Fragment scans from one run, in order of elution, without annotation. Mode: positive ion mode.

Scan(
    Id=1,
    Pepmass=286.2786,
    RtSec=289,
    peakList=[(169.199, 91), (199.036, 78), (225.182, 37), (226.112, 71), (229.088, 49), (245.009, 56), (263.007, 63), (265.061, 58), (284.286, 61), (286.281, 100)]
)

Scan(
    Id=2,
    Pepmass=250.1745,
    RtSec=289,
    peakList=[(99.983, 8), (115.955, 43), (135.047, 40), (136.067, 38), (136.090, 26), (193.975, 31), (203.069, 23), (217.169, 29), (228.916, 26), (232.086, 26), (233.124, 36), (233.154, 34), (246.215, 32), (250.174, 100)]
)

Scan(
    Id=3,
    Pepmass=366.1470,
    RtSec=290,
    peakList=[(175.017, 50), (231.904, 50), (243.105, 65), (243.263, 67), (308.150, 25), (323.214, 33), (324.998, 50), (325.221, 50), (332.221, 63), (334.187, 45), (334.263, 52), (341.938, 45), (342.265, 67), (347.203, 48), (347.292, 100), (364.153, 53), (364.267, 60)]
)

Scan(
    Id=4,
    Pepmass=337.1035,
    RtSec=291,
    peakList=[(134.941, 19), (211.007, 22), (284.856, 19), (315.079, 18), (334.307, 17), (335.196, 15), (337.103, 100)]
)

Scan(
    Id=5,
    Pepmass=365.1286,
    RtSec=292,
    peakList=[(170.923, 10), (221.192, 11), (226.939, 8), (227.086, 8), (248.996, 9), (260.849, 8), (274.950, 10), (287.064, 6), (304.038, 10), (304.208, 15), (323.225, 9), (329.131, 6), (341.074, 4), (346.235, 3), (365.132, 100)]
)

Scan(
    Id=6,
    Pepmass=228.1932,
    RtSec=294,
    peakList=[(97.100, 32), (109.100, 35), (113.011, 30), (115.030, 27), (115.073, 34), (129.087, 24), (130.957, 25), (138.104, 36), (145.107, 18), (147.113, 11), (149.141, 26), (151.145, 28), (153.043, 24), (155.113, 25), (175.149, 29), (176.153, 29), (184.965, 31), (186.949, 22), (188.985, 23), (193.153, 37), (194.164, 28), (194.225, 14), (198.133, 33), (200.023, 24), (207.025, 25), (209.158, 12), (211.171, 61), (212.180, 25), (218.147, 28), (228.191, 100)]
)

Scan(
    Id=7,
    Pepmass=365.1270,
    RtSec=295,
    peakList=[(104.043, 86), (160.900, 33), (163.073, 70), (219.062, 63), (230.049, 74), (234.082, 65), (259.962, 84), (268.086, 63), (280.923, 40), (304.979, 74), (320.920, 51), (322.066, 23), (330.182, 100), (349.840, 67)]
)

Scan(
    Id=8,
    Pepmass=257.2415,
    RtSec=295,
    peakList=[(110.041, 100), (162.913, 26), (188.039, 91), (214.007, 48), (218.147, 98), (223.048, 59), (238.217, 78), (255.199, 61), (255.221, 69)]
)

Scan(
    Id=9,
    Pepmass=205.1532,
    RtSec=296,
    peakList=[(113.970, 51), (163.859, 37), (178.120, 100), (189.162, 39), (202.848, 28)]
)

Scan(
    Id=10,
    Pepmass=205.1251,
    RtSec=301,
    peakList=[(109.061, 82), (118.977, 47), (143.036, 61), (151.014, 92), (170.065, 75), (178.123, 98), (181.949, 80), (203.132, 100)]
)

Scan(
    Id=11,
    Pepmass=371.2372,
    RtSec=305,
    peakList=[(164.145, 21), (284.209, 20), (286.017, 9), (318.914, 18), (323.222, 15), (323.834, 18), (330.910, 14), (371.238, 100)]
)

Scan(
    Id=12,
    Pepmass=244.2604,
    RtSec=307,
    peakList=[(112.087, 31), (126.876, 23), (135.057, 24), (156.174, 21), (202.001, 16), (203.137, 27), (226.145, 28), (229.073, 26), (242.104, 22), (244.260, 100)]
)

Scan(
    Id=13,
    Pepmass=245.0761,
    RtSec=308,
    peakList=[(125.158, 40), (127.051, 50), (134.950, 44), (135.054, 71), (158.959, 27), (187.022, 35), (187.161, 46), (199.233, 49), (205.136, 48), (208.005, 35), (226.178, 33), (245.077, 100)]
)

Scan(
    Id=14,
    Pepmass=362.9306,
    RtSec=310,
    peakList=[(105.922, 59), (148.148, 8), (158.962, 100), (171.845, 51), (177.137, 65), (248.974, 62), (264.021, 61), (266.024, 56), (267.096, 44), (272.034, 69), (273.115, 49), (273.977, 31), (279.118, 62), (307.047, 77), (318.923, 31), (323.064, 72), (323.203, 49), (335.094, 30), (340.236, 62), (343.131, 49), (349.387, 45), (351.119, 54), (360.329, 59), (361.238, 68)]
)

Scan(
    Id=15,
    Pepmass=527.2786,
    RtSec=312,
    peakList=[(133.090, 15), (135.114, 8), (171.983, 6), (236.182, 8), (241.021, 16), (253.812, 14), (260.036, 9), (260.929, 12), (321.841, 11), (323.153, 11), (335.166, 13), (347.165, 8), (354.378, 9), (378.821, 11), (412.889, 15), (433.006, 10), (449.145, 10), (465.351, 20), (488.856, 7), (493.267, 11), (516.422, 9), (523.174, 6), (524.039, 10), (525.193, 5), (525.304, 17), (527.277, 100)]
)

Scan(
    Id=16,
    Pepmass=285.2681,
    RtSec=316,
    peakList=[(106.090, 96), (162.048, 92), (194.003, 100), (214.972, 60), (216.015, 96), (216.203, 30), (218.077, 60), (227.098, 21), (245.005, 74), (245.111, 53), (247.250, 55), (265.252, 77), (268.278, 75), (283.132, 72), (283.159, 83)]
)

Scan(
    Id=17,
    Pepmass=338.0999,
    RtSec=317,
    peakList=[(135.008, 55), (215.104, 64), (268.943, 72), (333.863, 42), (336.126, 100), (336.326, 45)]
)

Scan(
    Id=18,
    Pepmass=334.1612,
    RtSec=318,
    peakList=[(141.154, 100), (161.909, 65), (201.043, 92), (214.243, 25), (223.087, 69), (299.288, 84)]
)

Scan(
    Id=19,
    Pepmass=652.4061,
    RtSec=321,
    peakList=[(163.030, 30), (207.102, 27), (221.903, 20), (310.268, 18), (337.101, 21), (338.113, 28), (338.758, 6), (339.110, 28), (365.150, 16), (366.138, 100), (430.976, 40), (458.874, 24), (469.746, 20), (472.048, 34), (540.816, 18), (601.827, 24), (604.095, 32), (608.825, 24), (623.165, 21), (633.868, 25), (650.898, 24)]
)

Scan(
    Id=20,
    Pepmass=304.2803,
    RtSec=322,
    peakList=[(131.007, 14), (171.022, 24), (171.199, 17), (173.076, 10), (189.038, 32), (229.012, 14), (257.999, 7), (281.060, 24), (283.012, 13), (286.276, 17), (287.274, 8), (304.284, 100)]
)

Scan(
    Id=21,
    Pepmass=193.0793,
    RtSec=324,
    peakList=[(132.050, 12), (135.049, 100), (138.017, 35), (166.014, 12), (174.046, 27), (175.030, 30), (183.873, 4)]
)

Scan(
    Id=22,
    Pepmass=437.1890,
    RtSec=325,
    peakList=[(123.045, 30), (182.924, 34), (213.068, 29), (233.072, 42), (245.232, 39), (289.189, 19), (302.301, 25), (303.164, 35), (307.159, 18), (313.213, 23), (319.222, 49), (325.271, 33), (329.134, 6), (341.239, 37), (342.240, 32), (349.238, 29), (360.183, 59), (365.137, 36), (379.116, 29), (379.151, 38), (394.124, 32), (395.117, 42), (418.221, 46), (435.207, 100), (435.277, 35)]
)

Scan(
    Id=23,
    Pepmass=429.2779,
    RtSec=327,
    peakList=[(115.058, 28), (148.840, 30), (226.939, 23), (233.072, 23), (237.294, 42), (241.776, 21), (291.200, 33), (292.162, 14), (320.112, 8), (382.749, 12), (409.073, 18), (419.905, 21), (425.708, 29), (427.118, 29), (429.278, 100)]
)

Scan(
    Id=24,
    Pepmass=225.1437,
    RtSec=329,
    peakList=[(86.029, 34), (101.948, 27), (133.068, 24), (178.999, 28), (183.021, 23), (184.962, 18), (186.957, 28), (202.018, 40), (207.062, 29), (215.034, 30), (223.159, 20), (225.144, 100)]
)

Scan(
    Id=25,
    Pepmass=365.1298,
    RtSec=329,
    peakList=[(143.181, 47), (158.964, 67), (235.125, 22), (237.131, 63), (251.193, 61), (261.109, 43), (264.753, 65), (265.061, 86), (276.832, 80), (280.310, 47), (295.229, 71), (296.739, 59), (306.880, 63), (317.174, 82), (331.120, 90), (336.936, 31), (339.110, 20), (341.059, 63), (341.228, 67), (363.212, 100)]
)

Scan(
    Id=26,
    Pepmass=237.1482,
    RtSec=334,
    peakList=[(136.053, 34), (141.097, 39), (163.076, 45), (170.016, 24), (197.017, 12), (207.177, 23), (235.124, 100), (235.174, 28), (235.204, 24)]
)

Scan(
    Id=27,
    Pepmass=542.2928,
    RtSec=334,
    peakList=[(200.950, 73), (217.064, 85), (235.119, 80), (338.088, 80), (338.114, 47), (371.893, 60), (395.477, 80), (430.922, 80), (431.046, 60), (437.188, 55), (442.041, 47), (443.742, 85), (460.752, 36), (464.202, 47), (464.837, 55), (465.155, 53), (473.918, 56), (494.165, 56), (494.967, 67), (495.981, 40), (500.989, 100), (501.497, 69), (502.006, 71), (540.307, 95)]
)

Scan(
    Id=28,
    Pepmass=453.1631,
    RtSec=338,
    peakList=[(102.132, 2), (212.938, 13), (227.740, 7), (235.034, 8), (285.290, 16), (304.073, 13), (319.209, 5), (355.241, 6), (359.237, 7), (362.909, 8), (380.921, 6), (412.070, 5), (413.255, 9), (451.114, 7), (453.165, 100)]
)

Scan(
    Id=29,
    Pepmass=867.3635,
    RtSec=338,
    peakList=[(139.144, 3), (156.943, 6), (264.896, 6), (285.122, 8), (364.062, 4), (389.370, 3), (433.053, 6), (437.199, 11), (438.200, 5), (446.186, 5), (447.090, 7), (448.746, 3), (453.165, 100), (453.748, 5), (454.163, 28), (455.177, 25), (455.556, 3), (456.179, 3), (456.235, 3), (456.924, 3), (457.078, 4), (457.167, 5), (457.695, 3), (460.950, 5), (500.162, 4), (522.764, 5), (635.614, 3), (747.414, 9), (804.850, 4), (844.225, 5), (863.440, 3), (865.459, 4), (865.559, 2)]
)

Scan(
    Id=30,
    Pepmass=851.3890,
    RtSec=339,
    peakList=[(141.850, 5), (203.018, 6), (303.112, 7), (309.052, 9), (318.945, 8), (327.940, 8), (362.833, 10), (362.859, 5), (392.179, 11), (393.042, 10), (436.223, 9), (436.984, 11), (437.030, 6), (437.121, 5), (437.193, 100), (438.125, 6), (438.187, 24), (438.342, 4), (438.533, 2), (439.171, 9), (439.330, 5), (440.411, 5), (440.762, 5), (442.879, 6), (453.154, 5), (458.738, 5), (460.125, 6), (460.308, 3), (483.775, 4), (526.019, 4), (619.697, 7), (660.720, 9), (740.475, 4), (807.986, 6), (809.984, 9)]
)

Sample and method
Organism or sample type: Homo sapiens
Acquired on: maXis
Material: skin swab
Extract: ethanol-water (1:1)
Method: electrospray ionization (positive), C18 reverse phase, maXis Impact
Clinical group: healthy
Project: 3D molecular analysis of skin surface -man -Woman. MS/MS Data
